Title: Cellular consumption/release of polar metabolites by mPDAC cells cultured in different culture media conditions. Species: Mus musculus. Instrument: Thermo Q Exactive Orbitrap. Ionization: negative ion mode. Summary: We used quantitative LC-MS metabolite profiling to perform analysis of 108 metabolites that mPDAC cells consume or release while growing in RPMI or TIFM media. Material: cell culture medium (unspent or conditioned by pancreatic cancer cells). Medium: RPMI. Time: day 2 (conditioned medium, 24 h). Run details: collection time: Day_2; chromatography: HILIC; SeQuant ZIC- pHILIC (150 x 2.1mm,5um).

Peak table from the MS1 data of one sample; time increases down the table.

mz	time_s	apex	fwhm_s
335.104	699	4.3e4	26
283.032	699	4.0e4	14
553.096	699	4.0e4	14
317.985	699	3.5e4	19
104.004	699	3.3e4	69
135.046	699	2.1e4	19
161.010	699	2.1e4	19
629.094	699	2.0e4	11
178.895	699	1.9e4	13
76.971	701	1.5e5	21
318.981	701	1.4e5	20
173.106	701	5.2e4	16
455.120	701	4.4e4	16
91.031	701	3.7e4	16
163.026	701	3.1e4	41
358.890	701	3.0e4	27
673.058	701	2.3e4	10
360.014	701	1.9e4	7
78.960	702	2.3e5	10
580.103	702	7.9e4	13
409.882	702	6.4e4	28
274.874	702	6.3e4	30
245.127	702	6.2e4	14
372.861	702	3.8e4	28
255.094	702	3.1e4	14
294.908	702	2.3e4	25
433.138	703	9.7e4	14
412.028	703	5.5e4	12
357.142	703	3.3e4	17
132.869	703	2.6e4	93
152.988	704	2.4e5	13
96.978	704	1.7e5	20
313.893	704	8.7e4	31
294.882	704	4.8e4	24
94.994	704	4.4e4	11
78.958	704	3.0e4	23
108.030	704	2.8e4	36
391.871	704	2.7e4	26
174.940	704	2.3e4	19
138.021	704	2.0e4	33
254.930	705	5.1e4	41
423.933	705	2.1e4	28
504.870	707	1.2e5	34
428.890	707	7.3e4	33
486.860	707	6.6e4	31
582.849	707	2.7e4	40
553.826	707	2.2e4	13
220.902	707	2.0e4	20
390.872	708	1.3e5	29
195.073	708	4.7e4	14
468.849	708	2.7e4	24
76.971	709	1.5e5	10
176.945	709	7.7e4	33
327.073	709	2.6e4	12
474.051	710	4.3e4	14
152.003	710	3.4e4	40
262.965	710	3.2e4	19
189.053	710	2.4e4	16
416.868	710	2.3e4	16
355.905	710	2.1e4	23
254.923	711	1.6e5	33
175.948	711	1.2e5	30
265.975	711	1.1e5	17
329.142	711	8.0e4	13
356.901	711	5.2e4	43
167.999	711	3.6e4	37
137.988	711	2.0e4	42
116.073	711	2.0e4	39
253.926	713	2.5e5	39
178.052	713	2.5e5	13
78.960	713	1.7e5	21
235.915	713	6.7e4	29
271.936	713	6.6e4	33
236.990	713	5.3e4	39
236.912	713	5.1e4	28
343.953	713	3.9e4	19
238.912	713	2.9e4	37
552.028	713	2.6e4	10
147.041	713	2.5e4	13
606.228	713	2.4e4	14
314.123	713	2.3e4	11
292.202	713	2.2e4	65
176.021	713	2.0e4	12
396.074	714	9.5e4	13
506.868	714	3.0e4	31
94.972	714	2.6e4	27
298.096	715	1.1e5	13
176.953	715	3.7e4	36
203.058	715	3.2e4	23
260.894	715	3.1e4	41
157.125	715	2.1e4	41
523.061	715	2.0e4	8
425.084	716	1.9e5	14
184.987	716	1.6e5	18
272.934	716	4.0e4	35
307.119	716	2.7e4	40
340.943	716	2.4e4	10
259.024	716	2.1e4	7
132.031	717	2.2e5	22
135.946	717	1.5e5	53
180.054	717	1.2e5	11
314.890	717	4.1e4	42
434.879	717	3.2e4	19
312.939	717	2.0e4	13
170.998	719	2.0e5	76
76.971	719	1.7e5	7
156.983	719	1.3e5	10
136.041	719	4.9e4	16
265.045	719	4.6e4	14
234.961	719	4.4e4	12
94.994	719	4.0e4	11
361.964	719	3.7e4	11
229.954	719	3.3e4	12
410.881	719	2.7e4	19
330.950	719	2.4e4	7
227.131	719	2.2e4	56
139.977	719	2.2e4	21
335.007	719	2.0e4	8
77.015	720	5.2e4	24
277.966	720	3.3e4	77
638.057	720	3.1e4	6
166.995	720	2.7e4	27
236.931	720	2.5e4	51
427.080	720	2.2e4	11
338.890	720	2.2e4	37
181.016	721	4.6e4	15
369.950	721	2.6e4	13
285.124	722	2.3e4	8
339.035	722	2.2e4	8
91.023	722	2.0e4	54
159.519	723	3.6e4	23
386.147	723	2.9e4	11
310.011	723	2.5e4	39
865.167	723	2.1e4	22
76.971	725	1.9e5	5
368.062	725	3.7e4	12
538.113	725	3.2e4	13
184.063	725	3.1e4	70
196.930	725	2.9e4	53
133.993	725	2.3e4	39
242.105	725	2.0e4	50
400.865	725	2.0e4	27
213.987	726	5.9e4	15
311.171	726	3.8e4	57
692.083	726	3.0e4	13
236.923	726	2.4e4	25
340.905	726	2.0e4	8
350.097	727	6.6e4	16
167.015	727	3.5e4	22
614.104	727	2.7e4	18
276.104	728	1.1e5	19
219.564	728	9.9e4	12
137.942	728	6.8e4	24
325.187	728	4.1e4	31
499.153	728	3.3e4	36
362.061	728	3.2e4	35
255.884	728	2.9e4	47
140.073	728	2.5e4	57
221.033	729	1.3e5	32
149.010	729	4.8e4	13
122.010	729	3.5e4	11
118.999	729	3.2e4	16
424.028	729	2.9e4	7
302.003	729	2.6e4	39
553.838	731	2.2e4	8
158.945	733	7.3e4	58
350.363	733	2.1e4	42
231.943	734	7.5e4	16
115.004	736	5.9e4	6
638.053	736	2.7e4	7
865.179	736	2.1e4	19
415.879	736	2.1e4	32
133.925	736	2.0e4	35
523.380	736	2.0e4	21
298.120	737	1.1e5	15
238.130	737	3.7e4	41
156.945	737	3.3e4	18
236.955	737	2.5e4	23
190.037	737	2.4e4	17
510.866	737	2.0e4	10
76.971	738	2.4e5	13
209.936	738	4.4e4	27
423.993	738	3.1e4	7
335.905	738	3.0e4	42
172.972	738	2.6e4	53
264.910	738	2.1e4	41
164.037	738	2.1e4	34
212.061	739	1.6e5	29
307.153	739	9.3e4	23
414.879	739	6.1e4	41
188.094	739	5.0e4	44
224.918	739	4.9e4	51
127.012	739	2.9e4	28
172.967	739	2.5e4	16
335.005	739	2.1e4	8
233.926	740	8.6e4	33
474.846	740	3.9e4	33
123.990	740	2.1e4	7
467.145	740	2.0e4	22
78.960	742	8.8e4	16
284.092	742	2.2e4	8
247.964	742	2.2e4	13
166.976	743	2.1e5	12
240.075	743	1.3e5	18
169.987	743	7.4e4	12
244.954	743	7.4e4	10
322.932	743	4.1e4	12
200.970	743	3.9e4	16
168.983	743	3.8e4	13
337.901	743	2.6e4	48
114.021	743	2.1e4	67
147.041	744	8.4e4	13
340.943	744	2.9e4	10
314.603	744	2.5e4	12
243.049	745	8.9e4	12
638.053	745	3.0e4	10
424.021	745	2.6e4	7
115.921	745	2.1e4	19
127.949	745	2.0e4	41
631.218	746	2.4e5	15
255.094	746	3.8e4	15
653.200	746	3.7e4	16
630.214	746	3.4e4	13
299.112	746	2.6e4	13
633.214	746	2.5e4	13
184.038	746	2.5e4	22
293.893	746	2.3e4	25
135.031	746	2.0e4	51
675.183	746	2.0e4	10
254.884	748	2.0e5	59
315.105	748	1.5e5	15
285.124	748	1.3e5	13
292.894	748	1.1e5	30
353.152	748	9.5e4	15
370.872	748	8.9e4	32
253.078	748	2.7e4	7
211.933	748	2.2e4	27
158.011	749	6.2e4	45
313.933	749	5.3e4	28
332.862	749	4.4e4	51
312.902	749	4.3e4	19
274.882	749	2.2e4	57
265.150	749	2.0e4	69
294.891	749	2.0e4	12
227.080	750	2.4e5	13
78.960	750	5.7e4	12
253.886	750	2.5e4	28
288.012	750	2.4e4	13
172.953	750	2.4e4	11
287.956	751	3.3e4	12
189.079	751	2.6e4	11
212.981	751	2.6e4	15
194.942	751	2.4e4	47
196.905	751	2.4e4	53
865.164	751	2.2e4	17
115.921	751	2.0e4	6
264.952	751	2.0e4	12
90.995	753	1.3e5	13
311.904	753	8.5e4	24
264.962	753	8.1e4	13
288.911	753	3.9e4	29
371.872	753	2.8e4	27
134.974	753	2.6e4	44
94.973	753	2.3e4	50
136.938	753	2.1e4	29
174.956	754	2.4e5	35
262.955	754	2.3e5	17
270.105	754	1.8e5	12
210.933	754	1.7e5	33
411.093	754	1.2e5	45
340.933	754	9.6e4	15
234.923	754	5.4e4	29
290.959	754	3.9e4	13
154.063	754	2.9e4	48
155.948	754	2.8e4	29
444.907	754	2.5e4	13
209.978	754	2.2e4	10
263.955	754	2.1e4	17
250.950	754	2.0e4	36
76.971	755	2.2e5	17
235.955	755	2.0e5	33
252.886	755	1.7e5	58
272.885	755	1.2e5	55
247.059	755	8.9e4	9
195.907	755	8.3e4	65
286.914	755	7.8e4	32
210.974	755	6.6e4	18
80.917	755	5.9e4	53
137.942	755	5.8e4	27
78.919	755	4.9e4	58
366.930	755	4.9e4	15
342.940	755	4.2e4	12
330.864	755	3.9e4	56
192.913	755	3.7e4	59
159.518	755	3.5e4	19
350.863	755	3.4e4	13
485.137	755	3.3e4	24
273.885	755	2.9e4	16
352.112	756	2.3e5	13
255.086	756	1.1e5	10
288.952	756	1.0e5	17
406.906	756	9.7e4	32
336.901	756	9.7e4	51
484.883	756	6.2e4	18
534.064	756	2.7e4	16
134.866	756	2.2e4	17
489.070	756	2.2e4	48
562.861	756	2.1e4	34
115.921	756	2.1e4	6
275.937	756	2.0e4	47
351.109	756	2.0e4	12
272.073	757	5.7e4	22
456.086	757	3.7e4	13
338.898	757	2.4e4	15
137.988	757	2.0e4	27
115.005	759	5.1e4	19
189.042	759	4.8e4	18
216.983	760	2.0e5	13
426.883	760	1.1e5	7
199.956	760	3.0e4	77
553.799	760	2.2e4	9
330.895	761	1.5e5	10
224.908	761	3.4e4	14
662.405	761	2.6e4	63
238.903	761	2.3e4	15
98.957	762	2.3e5	11
87.009	762	9.9e4	11
254.913	762	9.4e4	8
159.515	762	5.3e4	37
98.965	762	5.2e4	8
374.902	762	4.9e4	11
97.960	762	4.3e4	8
192.949	762	4.0e4	12
216.921	762	3.7e4	18
260.875	762	3.7e4	12
452.880	762	3.3e4	8
274.920	762	2.3e4	5
159.455	762	2.1e4	5
116.960	762	2.1e4	28
138.972	763	2.4e5	12
253.916	763	1.1e5	8
176.935	763	8.4e4	7
272.916	763	8.1e4	7
175.938	763	7.8e4	8
195.928	763	6.9e4	6
158.936	763	6.3e4	16
115.005	763	3.5e4	5
336.861	763	3.4e4	7
142.052	763	2.1e4	12
206.187	763	2.1e4	19
138.006	763	2.1e4	12
295.010	765	1.4e5	6
85.030	765	1.3e5	6
196.933	765	7.2e4	6
238.893	765	4.4e4	8
254.906	765	3.4e4	7
178.027	765	3.0e4	10
159.574	765	2.9e4	8
296.924	765	2.7e4	10
123.990	765	2.3e4	89
216.296	765	2.1e4	24
300.012	765	2.1e4	10
98.794	765	2.0e4	18
314.879	765	2.0e4	5
377.998	766	1.6e5	8
450.952	766	1.6e5	8
96.010	766	9.4e4	223
456.972	766	8.1e4	8
159.519	766	6.4e4	5
218.946	766	5.8e4	11
449.955	766	4.4e4	6
185.273	766	3.2e4	13
159.457	766	3.0e4	17
423.931	766	3.0e4	16
250.849	766	2.6e4	22
350.358	766	2.6e4	27
384.524	766	2.6e4	14
224.279	766	2.2e4	5
109.795	766	2.2e4	17
395.754	766	1.9e4	13
191.029	767	2.1e5	12
300.020	767	1.7e5	10
134.037	767	1.4e5	12
118.943	767	1.2e5	13
191.007	767	5.5e4	12
191.039	767	4.1e4	12
218.907	767	2.9e4	10
152.048	767	2.8e4	17
753.670	767	2.3e4	23
232.615	767	2.2e4	19
287.175	767	2.2e4	20
149.316	767	2.1e4	35
506.353	767	2.1e4	21
464.112	767	2.1e4	10
245.160	767	2.1e4	12
85.251	767	2.1e4	14
98.817	767	2.0e4	11
194.050	768	8.3e4	11
90.019	768	7.2e4	10
865.163	768	3.7e4	16
